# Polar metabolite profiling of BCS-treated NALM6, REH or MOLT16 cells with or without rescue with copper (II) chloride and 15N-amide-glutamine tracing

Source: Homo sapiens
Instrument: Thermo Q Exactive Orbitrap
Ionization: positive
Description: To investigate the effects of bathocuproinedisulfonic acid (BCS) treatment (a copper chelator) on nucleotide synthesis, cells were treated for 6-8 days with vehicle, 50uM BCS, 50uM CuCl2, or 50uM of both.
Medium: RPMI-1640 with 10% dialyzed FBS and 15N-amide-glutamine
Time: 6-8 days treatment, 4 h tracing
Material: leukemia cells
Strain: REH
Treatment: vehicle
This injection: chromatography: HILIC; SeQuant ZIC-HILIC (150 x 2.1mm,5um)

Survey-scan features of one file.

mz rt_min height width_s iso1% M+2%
98.047 0.52 1.9e5 17 - -
225.098 0.54 9.3e4 50 - -
226.093 0.54 9.2e4 24 - -
196.108 0.54 7.3e4 84 - -
194.093 0.54 6.7e4 29 - -
228.109 0.54 6.7e4 33 - -
129.077 0.54 6.6e4 32 - -
155.118 0.54 6.5e4 12 - -
253.140 0.57 7.7e4 29 - -
114.055 0.57 7.2e4 51 - -
135.056 0.57 6.8e4 35 - -
362.156 0.59 8.2e4 60 - -
124.051 0.62 2.5e5 14 - -
237.146 0.64 7.0e4 23 - -
220.155 0.64 6.5e4 39 - -
354.335 0.64 6.5e4 14 - -
93.021 0.67 6.8e4 17 - -
221.151 0.67 6.6e4 17 - -
193.128 0.67 6.6e4 54 - -
131.118 0.67 6.5e4 21 - -
270.242 0.74 6.5e4 20 - -
99.068 0.77 1.7e5 12 - -
154.050 0.77 7.4e4 23 - -
86.073 0.79 1.1e5 15 - -
82.048 0.79 9.4e4 69 - -
124.051 0.82 3.4e5 30 - -
435.218 0.82 8.2e4 50 - -
384.294 0.84 6.9e4 68 - -
150.078 0.84 6.6e4 26 - -
708.507 0.89 6.9e4 48 - -
354.335 0.89 6.7e4 45 - -
234.148 0.94 6.5e4 44 - -
237.196 0.99 4.6e5 75 - -
244.932 0.99 7.7e4 59 - -
302.243 1.04 8.7e4 53 - -
124.083 1.07 3.8e5 23 - -
126.094 1.07 1.4e5 18 - -
93.022 1.07 6.8e4 36 - -
154.050 1.07 6.8e4 39 - -
156.102 1.07 6.6e4 36 - -
194.093 1.07 6.5e4 11 - -
448.232 1.12 7.7e4 24 - -
200.165 1.12 7.2e4 45 - -
146.981 1.12 7.1e4 36 - -
445.382 1.12 6.8e4 18 - -
193.123 1.12 6.5e4 12 - -
99.068 1.14 9.3e4 9 - -
431.383 1.17 7.4e4 44 - -
79.021 1.19 7.4e4 56 - -
175.123 1.19 6.9e4 63 - -
217.093 1.25 7.5e4 23 - -
161.092 1.25 7.3e4 23 - -
322.909 1.25 6.4e4 21 - -
238.199 1.30 7.8e4 68 - -
124.082 1.35 3.9e5 38 - -
265.140 1.35 6.6e4 17 - -
182.191 1.37 4.3e5 51 15 -
126.094 1.40 1.0e5 14 - -
253.140 1.42 8.6e4 26 - -
204.088 1.42 7.0e4 32 - -
212.151 1.47 6.6e4 27 - -
126.094 1.50 9.4e4 6 - -
192.139 1.50 7.3e4 42 - -
86.073 1.52 1.2e5 18 - -
194.118 1.52 6.4e4 27 - -
118.065 1.57 6.6e4 69 - -
129.077 1.60 8.0e4 9 - -
840.567 1.65 8.8e5 16 52 -
812.541 1.65 5.8e5 13 52 -
577.518 1.65 3.6e5 15 57 -
930.604 1.65 3.5e5 15 - -
932.621 1.65 3.0e5 13 61 -
145.097 1.65 2.9e5 41 - -
146.093 1.65 2.8e5 15 - -
909.542 1.65 1.7e5 6 - -
227.114 1.65 1.5e5 7 - -
762.523 1.67 8.0e5 13 42 -
814.557 1.67 7.9e5 16 50 -
680.475 1.67 4.0e5 19 57 -
625.516 1.67 3.1e5 12 - -
876.554 1.67 3.1e5 15 61 -
82.954 1.67 2.7e5 34 - -
89.841 1.67 2.5e5 16 - -
869.367 1.67 2.3e5 6 - -
629.546 1.67 2.3e5 22 - -
87.510 1.67 2.2e5 16 - -
749.523 1.70 7.6e5 25 - -
902.391 1.70 6.5e5 13 68 -
880.584 1.70 5.3e5 16 56 -
887.560 1.70 5.3e5 10 37 -
774.536 1.70 5.1e5 18 54 -
124.083 1.70 4.5e5 25 - -
674.281 1.70 4.3e5 15 - -
885.363 1.70 4.3e5 10 - -
918.369 1.70 4.1e5 12 75 -
124.083 1.70 3.9e5 22 - -
654.330 1.70 3.9e5 10 - -
663.452 1.70 3.7e5 29 - -
885.615 1.70 3.5e5 7 74 -
603.535 1.70 3.1e5 12 - -
676.297 1.70 2.3e5 7 - -
81.393 1.70 1.9e5 26 - -
133.080 1.70 1.7e5 25 - -
740.520 1.72 6.8e5 23 - -
840.637 1.72 6.0e5 31 57 -
882.596 1.72 5.7e5 20 50 -
776.549 1.72 5.6e5 20 - -
84.284 1.72 4.3e5 10 - -
86.951 1.72 3.5e5 7 - -
538.521 1.72 3.4e5 19 - -
760.506 1.72 3.3e5 10 - -
701.572 1.72 2.7e5 7 - -
672.270 1.72 2.6e5 12 - -
690.502 1.72 2.4e5 15 - -
901.341 1.72 2.2e5 10 - -
149.082 1.74 8.3e5 126 - -
117.066 1.74 6.3e5 24 - -
778.567 1.74 6.2e5 22 62 -
775.634 1.74 6.0e5 19 - -
73.076 1.74 5.9e5 10 - -
89.842 1.74 5.7e5 20 - -
102.066 1.74 5.2e5 7 - -
195.088 1.74 4.3e5 16 - -
124.051 1.74 3.8e5 28 - -
258.109 1.74 3.4e5 16 - -
337.095 1.74 3.2e5 15 - -
182.093 1.74 3.1e5 96 - -
878.565 1.74 2.6e5 25 - -
164.082 1.74 2.6e5 16 - -
127.050 1.74 2.5e5 15 - -
184.108 1.74 2.5e5 25 - -
338.341 1.74 2.3e5 46 - -
209.104 1.74 2.3e5 22 - -
139.062 1.74 1.9e5 13 - -
211.119 1.74 1.8e5 16 - -
800.611 1.77 7.6e5 25 58 -
720.550 1.77 7.3e5 31 55 -
864.641 1.77 6.9e5 20 53 -
716.555 1.77 6.5e5 23 45 -
82.955 1.77 6.4e5 31 - -
732.584 1.77 5.6e5 32 - -
87.511 1.77 5.4e5 17 - -
90.066 1.77 5.0e5 15 - -
822.596 1.77 4.9e5 23 - -
86.951 1.77 4.7e5 19 - -
690.537 1.77 4.0e5 16 - -
804.549 1.77 3.8e5 28 69 -
664.458 1.77 3.6e5 20 - -
824.612 1.77 3.6e5 22 - -
884.609 1.77 3.6e5 19 - -
85.398 1.77 3.6e5 22 - -
81.618 1.77 3.6e5 10 - -
800.647 1.77 3.5e5 31 - -
87.398 1.77 3.4e5 26 - -
742.535 1.77 3.2e5 26 - -
87.623 1.77 3.1e5 34 - -
89.953 1.77 3.0e5 9 - -
728.520 1.77 2.9e5 23 - -
436.341 1.77 2.9e5 12 - -
83.067 1.77 2.9e5 9 - -
88.289 1.77 2.9e5 23 - -
702.537 1.77 2.8e5 45 - -
84.619 1.77 2.8e5 34 - -
90.177 1.77 2.6e5 10 - -
764.516 1.77 2.5e5 25 - -
87.063 1.77 2.4e5 19 - -
820.581 1.77 2.3e5 19 - -
84.396 1.77 2.2e5 10 - -
888.642 1.77 2.2e5 9 - -
84.731 1.77 2.1e5 15 - -
92.957 1.77 2.0e5 19 - -
90.290 1.77 1.9e5 23 - -
87.287 1.77 1.8e5 12 - -
526.362 1.77 1.7e5 7 - -
691.308 1.77 1.7e5 12 - -
89.618 1.77 1.7e5 15 - -
88.513 1.77 1.6e5 13 - -
92.509 1.77 1.6e5 12 - -
662.569 1.77 1.6e5 12 - -
796.579 1.79 7.3e5 34 - -
795.568 1.79 4.8e5 22 - -
842.655 1.79 3.9e5 35 61 -
716.519 1.79 3.4e5 25 - -
87.175 1.79 3.3e5 12 - -
777.555 1.79 2.9e5 29 - -
190.050 1.79 2.8e5 38 - -
312.325 1.79 2.4e5 19 - -
79.841 1.79 2.2e5 22 - -
150.027 1.79 2.2e5 28 - -
850.661 1.79 1.9e5 9 - -
80.065 1.79 1.8e5 29 - -
92.733 1.79 1.5e5 10 - -
731.539 1.82 8.3e5 23 - -
693.557 1.82 7.9e5 29 23 -
81.394 1.82 6.2e5 28 - -
704.520 1.82 6.1e5 22 45 -
780.584 1.82 5.1e5 22 40 -
754.530 1.82 5.0e5 17 46 -
84.507 1.82 5.0e5 32 - -
798.594 1.82 4.9e5 34 - -
